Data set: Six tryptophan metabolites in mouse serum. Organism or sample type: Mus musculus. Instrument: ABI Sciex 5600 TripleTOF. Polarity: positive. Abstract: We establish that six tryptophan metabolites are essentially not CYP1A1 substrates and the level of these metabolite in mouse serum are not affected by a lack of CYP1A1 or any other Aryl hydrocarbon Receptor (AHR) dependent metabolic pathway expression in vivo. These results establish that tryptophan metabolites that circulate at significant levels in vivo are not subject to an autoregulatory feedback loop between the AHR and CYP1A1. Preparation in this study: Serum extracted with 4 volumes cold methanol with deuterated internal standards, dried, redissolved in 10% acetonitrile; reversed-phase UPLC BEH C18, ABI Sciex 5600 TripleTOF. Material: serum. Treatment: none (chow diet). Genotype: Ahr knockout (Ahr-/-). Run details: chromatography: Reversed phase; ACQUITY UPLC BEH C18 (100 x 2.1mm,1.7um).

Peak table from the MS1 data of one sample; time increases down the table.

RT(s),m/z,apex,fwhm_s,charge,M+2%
813,122.0959,7.4e2,117,-,-
813,848.6209,6.7e2,31,-,-
813,524.8559,6.2e2,13,-,-
816,319.2267,1.2e3,23,-,-
816,317.2110,1.2e3,8,-,-
816,773.6281,1.1e3,34,-,-
816,687.4049,6.3e2,36,-,-
816,126.9612,6.0e2,75,-,-
816,794.6076,5.7e2,26,-,-
816,760.5787,5.5e2,21,-,-
821,560.6887,1.3e3,16,-,-
821,755.5797,9.0e2,36,-,-
824,559.2926,1.2e3,16,2,-
824,547.3603,9.8e2,23,-,-
824,391.3347,5.9e2,36,-,-
826,825.6203,1.2e3,31,-,-
826,290.1331,8.7e2,16,-,-
829,787.6698,1.1e3,39,-,-
831,686.9023,9.6e2,28,-,-
842,717.5539,1.3e3,18,-,-
842,126.9611,5.4e2,13,-,-
844,869.5784,9.6e2,23,-,-
850,354.1941,1.3e3,26,-,-
850,825.5542,1.3e3,10,-,-
850,663.4458,1.1e3,16,-,-
850,637.3956,9.7e2,16,-,-
850,669.9487,9.7e2,18,-,-
850,313.1671,9.1e2,16,-,-
850,700.4664,9.1e2,10,-,-
850,538.8693,5.2e2,13,-,-
852,822.5998,1.3e3,26,-,-
852,758.5697,1.1e3,34,-,-
852,798.5692,1.0e3,26,-,-
852,837.6181,8.7e2,21,-,-
855,631.4543,1.2e3,26,-,-
857,649.4371,1.0e3,23,-,-
865,825.6221,1.1e3,52,-,-
865,630.4461,1.1e3,34,-,-
868,329.7722,1.0e3,8,-,-
868,84.9940,5.3e2,275,-,-
868,98.9604,4.4e2,117,-,-
868,143.9576,3.5e2,31,-,-
870,687.4430,7.4e2,18,-,-
878,665.9261,4.8e2,18,-,-
881,687.4042,9.6e2,21,-,-
881,640.9350,8.3e2,13,-,-
881,747.6176,8.0e2,16,-,-
883,83.9962,1.1e3,83,-,-
883,333.2787,9.6e2,13,-,-
883,621.9029,3.9e2,18,-,-
883,108.0799,3.7e2,18,-,-
886,425.2902,1.0e3,18,-,-
886,618.9209,6.8e2,16,-,-
886,319.2261,6.6e2,16,-,-
886,620.3915,4.9e2,31,-,-
888,397.3834,8.5e2,31,-,-
888,713.9842,4.8e2,13,-,-
888,599.8889,4.1e2,13,-,-
888,343.2234,4.0e2,16,-,-
896,389.2659,8.8e2,21,-,-
896,878.5744,4.8e2,16,-,-
896,691.9691,4.4e2,21,-,-
896,694.9493,3.4e2,16,-,-
899,304.1535,1.2e3,10,-,-
899,367.3367,3.1e2,16,-,-
901,593.3687,7.3e2,23,-,-
901,669.9554,7.2e2,16,2,-
901,574.8964,6.4e2,13,2,-
901,622.4057,5.8e2,21,-,-
901,504.3290,5.4e2,13,-,-
901,927.7212,4.7e2,18,-,-
901,836.5412,4.7e2,21,-,-
901,738.4279,4.2e2,31,-,-
901,719.4760,3.7e2,10,-,-
904,716.4560,8.9e2,31,-,-
904,849.6195,8.5e2,26,-,-
904,717.5628,7.8e2,10,-,-
904,717.4552,6.9e2,13,-,-
904,664.4523,6.0e2,31,-,-
904,785.6265,5.9e2,21,-,-
904,718.5673,5.8e2,49,-,-
904,911.5279,5.3e2,18,-,-
904,607.3850,4.3e2,23,-,-
904,821.6032,3.7e2,28,-,-
907,760.5847,1.1e3,26,-,-
907,324.2894,8.7e2,23,-,-
907,782.5753,8.0e2,16,-,-
907,321.2407,7.5e2,49,-,-
907,391.2846,6.9e2,65,-,-
907,800.5529,6.3e2,23,-,-
907,409.2949,6.1e2,21,-,-
907,648.4242,5.5e2,23,-,-
907,701.5559,5.4e2,21,-,-
907,864.6414,5.3e2,21,-,-
907,171.1379,4.6e2,23,-,-
907,297.2421,4.3e2,21,-,-
909,846.6012,1.3e3,13,-,-
909,409.2570,1.2e3,10,-,-
909,383.2054,1.1e3,26,-,-
909,797.6203,9.9e2,36,-,-
